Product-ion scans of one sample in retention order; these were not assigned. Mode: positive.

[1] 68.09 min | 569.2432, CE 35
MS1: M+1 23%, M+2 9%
peaks:
  559.6097: 257
  551.3460: 999
  550.5109: 172
  525.4590: 312
  524.3906: 591
  523.6436: 168
  494.5125: 76
  493.2541: 132
  475.4922: 82
  448.3162: 89
  439.3116: 278
  421.3584: 257
  405.3694: 121
  403.2252: 202
  327.0959: 310
  317.3334: 95
  309.1348: 318
  291.1930: 83
  275.1804: 78
  273.0938: 108
  181.0327: 88
  179.0600: 122

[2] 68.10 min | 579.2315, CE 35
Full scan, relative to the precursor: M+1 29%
peaks:
  561.3223: 999
  560.4999: 145
  551.4341: 32
  550.4122: 36
  543.3246: 458
  542.4205: 37
  533.4394: 154
  525.3931: 152
  515.2811: 256
  507.3492: 54
  499.2592: 38
  497.3095: 144
  479.3235: 57
  469.4265: 45
  449.3268: 246
  433.3152: 48
  431.3069: 212
  413.2331: 91
  405.4074: 39
  404.2866: 47
  403.3339: 84
  363.2379: 54

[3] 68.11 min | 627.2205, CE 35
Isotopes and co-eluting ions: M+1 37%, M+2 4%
peaks:
  609.3610: 447
  608.5384: 220
  595.4440: 122
  593.2521: 390
  591.4341: 178
  581.4926: 106
  575.4043: 91
  566.6437: 110
  561.4290: 83
  539.3274: 71
  530.2060: 75
  523.4512: 124
  496.9758: 75
  488.7815: 566
  487.8915: 77
  479.2638: 374
  478.3494: 802
  477.3064: 209
  461.2017: 485
  460.2122: 131
  443.3526: 999
  439.2960: 110

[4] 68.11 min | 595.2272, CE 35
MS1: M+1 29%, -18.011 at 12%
peaks:
  577.3553: 999
  576.6314: 320
  567.2903: 256
  563.5853: 101
  559.4044: 307
  551.4266: 98
  549.4146: 239
  541.3578: 151
  533.4136: 70
  531.1891: 261
  513.3340: 173
  483.2520: 345
  467.4623: 107
  465.4271: 144
  449.3247: 168
  447.2327: 433
  431.2246: 73
  429.2332: 168
  425.1511: 122
  407.3070: 172
  379.0798: 91
  295.2293: 113

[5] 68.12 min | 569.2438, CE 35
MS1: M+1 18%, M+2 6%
peaks:
  559.6446: 184
  551.3274: 999
  550.5433: 260
  525.3431: 175
  524.3664: 500
  523.2577: 88
  522.2375: 81
  494.8521: 86
  493.3640: 75
  475.3486: 104
  439.3277: 248
  421.4022: 369
  405.3511: 145
  403.3657: 162
  326.9777: 257
  317.2488: 94
  309.0975: 517
  291.1459: 89
  277.1704: 118
  275.2365: 90
  273.1410: 82
  179.0384: 113

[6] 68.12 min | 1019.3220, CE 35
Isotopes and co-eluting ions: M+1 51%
peaks:
  1001.5219: 214
  1000.4219: 56
  982.5398: 75
  943.4104: 323
  942.4780: 65
  889.4098: 999
  888.5764: 322
  871.4041: 261
  813.4514: 373
  812.4917: 151
  801.3954: 112
  777.3418: 92
  743.3021: 138
  742.2735: 48
  725.3779: 77
  647.2562: 82
  613.3525: 173
  571.3411: 193
  553.2579: 169
  543.3248: 67
  477.4124: 102
  405.3190: 177

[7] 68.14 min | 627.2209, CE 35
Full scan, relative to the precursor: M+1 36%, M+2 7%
peaks:
  609.2095: 283
  608.4542: 134
  595.3772: 185
  593.3118: 199
  591.4034: 39
  581.7378: 32
  580.9796: 48
  553.2567: 33
  537.3381: 51
  523.0410: 62
  497.2884: 42
  487.2915: 56
  479.3139: 153
  478.2518: 453
  477.4215: 135
  461.1915: 523
  460.2919: 163
  451.3312: 52
  443.3564: 999
  439.1352: 71
  423.3801: 51
  243.1842: 40

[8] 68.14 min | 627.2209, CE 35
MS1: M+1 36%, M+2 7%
peaks:
  611.4561: 64
  610.4156: 85
  609.2311: 196
  595.5074: 114
  594.5026: 44
  593.3423: 79
  592.5759: 52
  591.3958: 30
  580.9337: 37
  566.8852: 28
  545.3854: 41
  523.1083: 28
  488.7103: 694
  487.4990: 41
  479.4187: 81
  462.2395: 61
  461.1551: 561
  460.5418: 140
  459.4028: 35
  444.1048: 144
  443.2328: 999
  241.2135: 47

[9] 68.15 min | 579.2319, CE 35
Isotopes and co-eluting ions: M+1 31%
peaks:
  561.4111: 999
  560.4987: 175
  543.4070: 528
  542.4988: 72
  533.3834: 153
  525.4011: 167
  515.4883: 241
  514.8534: 60
  507.3233: 54
  499.4715: 52
  497.3979: 149
  479.1956: 54
  449.2638: 225
  433.2181: 40
  431.3024: 208
  430.5210: 48
  413.3240: 134
  405.2769: 48
  404.3300: 58
  403.3244: 69
  363.2886: 64
  345.2609: 37

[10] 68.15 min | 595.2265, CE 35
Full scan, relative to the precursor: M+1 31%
peaks:
  577.3792: 999
  576.4943: 210
  567.3982: 167
  563.5345: 99
  559.4052: 390
  558.3824: 74
  551.3321: 64
  549.3124: 249
  541.1568: 132
  531.4079: 192
  530.7514: 53
  513.3032: 117
  483.2950: 258
  467.3591: 97
  465.3314: 152
  449.3726: 114
  447.1429: 428
  431.2842: 54
  429.2886: 109
  425.3054: 82
  407.1688: 86
  295.1783: 87

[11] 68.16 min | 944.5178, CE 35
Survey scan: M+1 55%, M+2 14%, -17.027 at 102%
peaks:
  925.7147: 519
  918.1132: 205
  911.7068: 268
  908.5552: 292
  900.6536: 299
  899.6873: 999
  898.3244: 569
  882.6353: 430
  881.4158: 457
  868.4571: 284
  814.6067: 506
  813.8759: 901
  807.0939: 271
  734.7368: 166
  716.2397: 167
  666.4492: 208
  650.8114: 327
  634.4540: 193
  623.8214: 275
  600.3281: 322
  534.9888: 470
  431.4625: 192

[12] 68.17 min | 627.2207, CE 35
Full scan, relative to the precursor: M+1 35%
peaks:
  612.3135: 21
  609.5668: 127
  608.9051: 116
  595.3036: 87
  593.1524: 83
  580.8033: 50
  555.5987: 33
  545.1987: 25
  538.2833: 21
  488.8218: 393
  488.0975: 143
  479.5141: 55
  478.4238: 171
  477.2936: 97
  461.2943: 545
  453.2626: 22
  451.3212: 22
  443.3457: 999
  439.4279: 26
  341.3168: 28
  245.1854: 24
  243.2112: 21

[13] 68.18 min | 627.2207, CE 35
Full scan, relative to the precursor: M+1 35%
peaks:
  611.4339: 33
  610.4456: 69
  609.3279: 89
  594.7943: 29
  593.4215: 80
  535.5574: 36
  523.2551: 21
  507.1721: 33
  497.1924: 26
  489.9587: 45
  488.7047: 783
  487.7333: 75
  479.3444: 58
  478.3540: 31
  462.0654: 67
  461.0168: 776
  453.4158: 27
  444.3195: 100
  443.2674: 999
  439.1564: 21
  341.2252: 19
  241.1216: 31

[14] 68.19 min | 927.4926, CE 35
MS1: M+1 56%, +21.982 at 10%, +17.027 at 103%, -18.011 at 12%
peaks:
  910.8436: 351
  909.3692: 611
  904.7723: 600
  903.8930: 840
  899.8810: 715
  890.8939: 307
  887.7192: 545
  883.9147: 435
  871.9747: 953
  869.4227: 347
  867.7438: 447
  866.4931: 308
  851.4662: 471
  809.5162: 384
  795.4647: 303
  791.0131: 287
  779.7659: 999
  778.6453: 267
  767.3957: 348
  692.3593: 279
  689.6786: 692
  617.5032: 458

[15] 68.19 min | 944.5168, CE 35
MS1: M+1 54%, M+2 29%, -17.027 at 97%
peaks:
  928.2810: 166
  926.5504: 999
  925.6389: 811
  899.4874: 93
  868.8112: 284
  858.3218: 166
  833.1819: 304
  814.7143: 128
  790.4512: 248
  788.7451: 916
  781.5815: 143
  771.0030: 229
  720.6326: 627
  676.2717: 322
  634.5757: 129
  623.0900: 298
  603.5962: 200
  590.2475: 145
  491.3716: 200
  409.4070: 206
  398.4552: 255
  293.0819: 218

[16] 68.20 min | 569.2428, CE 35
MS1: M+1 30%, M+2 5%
peaks:
  560.5567: 74
  559.6922: 142
  551.4338: 999
  550.6534: 211
  525.4024: 106
  524.4355: 334
  523.3988: 89
  493.3902: 105
  475.3984: 172
  439.4263: 234
  438.7085: 65
  421.3127: 329
  405.3643: 206
  403.2335: 264
  327.0933: 419
  317.3638: 63
  309.1728: 498
  275.2679: 85
  273.1953: 96
  241.2055: 69
  180.8917: 86
  179.0064: 119

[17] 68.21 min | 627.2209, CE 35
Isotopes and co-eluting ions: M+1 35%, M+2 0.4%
peaks:
  609.5112: 70
  608.3358: 30
  599.4459: 22
  595.1937: 20
  593.4715: 25
  591.3248: 15
  581.5010: 26
  561.3949: 19
  530.4813: 18
  497.4399: 17
  489.3724: 25
  487.3360: 78
  479.7161: 25
  478.4423: 106
  477.6686: 35
  461.3345: 400
  460.6503: 304
  443.3351: 999
  439.3311: 16
  365.2984: 15
  323.2380: 20
  241.1887: 23

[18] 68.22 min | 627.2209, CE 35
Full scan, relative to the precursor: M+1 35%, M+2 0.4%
peaks:
  612.3723: 17
  610.5311: 25
  609.3943: 100
  593.3815: 18
  581.5267: 31
  562.6232: 21
  537.4621: 19
  523.2368: 23
  519.2556: 14
  489.7166: 26
  488.7913: 584
  488.0068: 267
  486.3880: 20
  480.2482: 19
  479.4073: 29
  477.1637: 15
  462.2376: 26
  461.0934: 800
  460.4543: 110
  444.2750: 33
  443.2486: 999
  245.1605: 35

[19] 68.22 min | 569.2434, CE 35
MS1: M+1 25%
peaks:
  559.6207: 195
  551.3743: 999
  550.4703: 217
  525.3654: 116
  524.4016: 201
  522.3051: 96
  493.3096: 94
  492.3882: 54
  475.3555: 105
  439.3912: 153
  421.3455: 310
  420.3151: 56
  405.2257: 163
  403.2806: 237
  327.1771: 232
  317.2001: 127
  309.0250: 489
  277.1358: 67
  275.2739: 79
  273.0712: 66
  181.0367: 90
  179.1204: 82

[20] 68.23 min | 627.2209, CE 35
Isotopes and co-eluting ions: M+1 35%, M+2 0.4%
peaks:
  611.4511: 210
  610.4822: 161
  595.8928: 67
  595.0238: 129
  593.6662: 61
  583.4804: 95
  565.3417: 165
  563.1743: 42
  555.1898: 46
  537.4882: 74
  514.1422: 43
  490.7622: 41
  489.7717: 825
  488.7989: 579
  487.4806: 48
  463.0168: 42
  462.1104: 881
  461.1875: 378
  460.3080: 43
  445.1380: 72
  444.2594: 999
  443.2629: 443

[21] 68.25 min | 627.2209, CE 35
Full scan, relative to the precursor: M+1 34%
peaks:
  609.3610: 90
  608.3247: 33
  567.4731: 15
  562.6202: 13
  552.8511: 22
  543.7758: 12
  531.2240: 14
  497.1901: 13
  488.7632: 486
  487.7767: 74
  487.1501: 25
  479.4553: 42
  478.3400: 77
  477.4285: 30
  461.1357: 517
  460.3688: 75
  459.0209: 17
  443.3403: 999
  365.3145: 14
  245.1556: 23
  240.9195: 21

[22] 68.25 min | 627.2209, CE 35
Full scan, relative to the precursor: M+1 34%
peaks:
  610.5388: 43
  609.4032: 66
  596.0786: 23
  592.3590: 13
  567.4184: 13
  565.7667: 19
  562.6592: 20
  523.2261: 16
  488.7795: 736
  487.7236: 82
  486.3509: 13
  479.5144: 37
  478.0443: 12
  462.1061: 13
  461.0352: 714
  459.5347: 11
  451.0920: 12
  444.1810: 39
  443.2537: 999
  245.0578: 16
  241.2722: 15
  201.9870: 16

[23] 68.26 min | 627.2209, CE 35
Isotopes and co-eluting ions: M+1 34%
peaks:
  611.4013: 202
  610.4819: 118
  596.5009: 53
  595.5656: 39
  594.7400: 53
  593.5891: 52
  585.3297: 37
  583.4745: 72
  582.7554: 44
  569.3477: 40
  565.4758: 46
  564.7143: 70
  537.4716: 44
  488.7426: 455
  486.2787: 44
  462.9887: 94
  462.0411: 473
  461.3076: 402
  445.3619: 88
  444.3317: 999
  443.2717: 334
  311.2768: 39

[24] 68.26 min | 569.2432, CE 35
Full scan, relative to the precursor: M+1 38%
peaks:
  559.8160: 245
  551.4595: 999
  550.5120: 277
  524.4139: 204
  523.3632: 114
  495.1622: 113
  494.4556: 83
  493.4001: 88
  492.3887: 98
  475.3973: 149
  448.3515: 80
  439.3452: 215
  421.2912: 389
  405.2745: 212
  403.3453: 250
  327.0784: 318
  317.1713: 116
  309.2036: 456
  275.2843: 109
  273.1824: 102
  181.0193: 117
  179.0712: 105

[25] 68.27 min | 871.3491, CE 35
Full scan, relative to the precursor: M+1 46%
peaks:
  853.6755: 91
  852.6976: 37
  835.5466: 13
  795.3745: 59
  777.3091: 38
  776.6393: 18
  741.4803: 999
  740.4225: 274
  723.4841: 57
  665.4979: 54
  647.4149: 66
  646.4478: 37
  579.2706: 19
  561.3802: 123
  560.3584: 26
  543.3045: 19
  435.1036: 17
  417.2307: 15
  385.3190: 17
  318.9174: 15
  311.1488: 47
  289.0281: 23

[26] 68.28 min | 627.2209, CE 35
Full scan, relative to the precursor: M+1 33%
peaks:
  617.4373: 17
  609.3337: 80
  595.6821: 20
  591.4251: 11
  583.5530: 11
  582.2455: 21
  506.5538: 12
  488.7245: 684
  487.2615: 26
  479.3427: 30
  478.3223: 67
  477.1696: 21
  461.0810: 616
  460.4227: 80
  443.2990: 999
  427.2641: 11
  391.3633: 15
  389.1583: 10
  367.1652: 20
  323.1464: 25
  245.1130: 19
  241.1153: 19

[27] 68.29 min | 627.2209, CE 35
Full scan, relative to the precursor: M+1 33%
peaks:
  610.2866: 35
  609.3077: 40
  593.2698: 15
  592.3568: 13
  591.3035: 19
  562.7351: 15
  486.9354: 16
  480.5750: 17
  479.2948: 14
  462.1915: 12
  460.9883: 789
  444.3404: 36
  443.3051: 999
  391.3357: 10
  367.3526: 13
  325.3987: 12
  323.0830: 10
  244.9549: 21
  241.2450: 22

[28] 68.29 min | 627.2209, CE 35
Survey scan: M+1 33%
peaks:
  611.3626: 251
  610.5834: 107
  609.9697: 47
  595.0622: 145
  593.9461: 57
  592.4487: 49
  583.4471: 136
  571.6537: 53
  565.3228: 100
  563.5873: 60
  554.9753: 50
  490.8556: 60
  489.6998: 975
  488.5803: 477
  463.1009: 51
  462.1649: 695
  461.2358: 407
  445.4493: 64
  444.3162: 999
  443.2069: 419
  323.8056: 44
  246.1720: 50

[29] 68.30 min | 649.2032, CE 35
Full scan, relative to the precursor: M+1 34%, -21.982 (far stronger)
peaks:
  634.2609: 48
  631.3655: 48
  630.5869: 27
  619.3477: 15
  617.6776: 17
  612.3917: 10
  602.5726: 21
  575.5377: 14
  559.4123: 10
  530.2678: 45
  529.2601: 999
  527.4259: 15
  518.2276: 14
  502.6642: 13
  494.6044: 14
  473.4150: 10
  409.2578: 29
  391.0964: 223

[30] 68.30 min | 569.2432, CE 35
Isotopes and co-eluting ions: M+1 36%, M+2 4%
peaks:
  559.8141: 86
  551.3922: 999
  550.2512: 125
  524.3594: 94
  523.4374: 52
  494.7487: 45
  493.2825: 47
  492.1285: 71
  475.3770: 78
  439.4333: 118
  421.2877: 281
  405.3447: 94
  403.3721: 182
  327.2001: 237
  326.3677: 79
  317.2944: 118
  309.0911: 326
  291.1793: 57
  275.2415: 92
  273.2291: 45
  180.9710: 67
  178.9825: 113

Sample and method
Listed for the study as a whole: Petroselinum crispum, blank sample
MS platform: LTQ-FT (Thermo Fisher Scientific)
Sample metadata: tissue: root; treatment: cultivation shelf grown, 15N labeled; organism: Petroselinum crispum; cultivar: Paramount
Project: LC-MS analysis of parsley
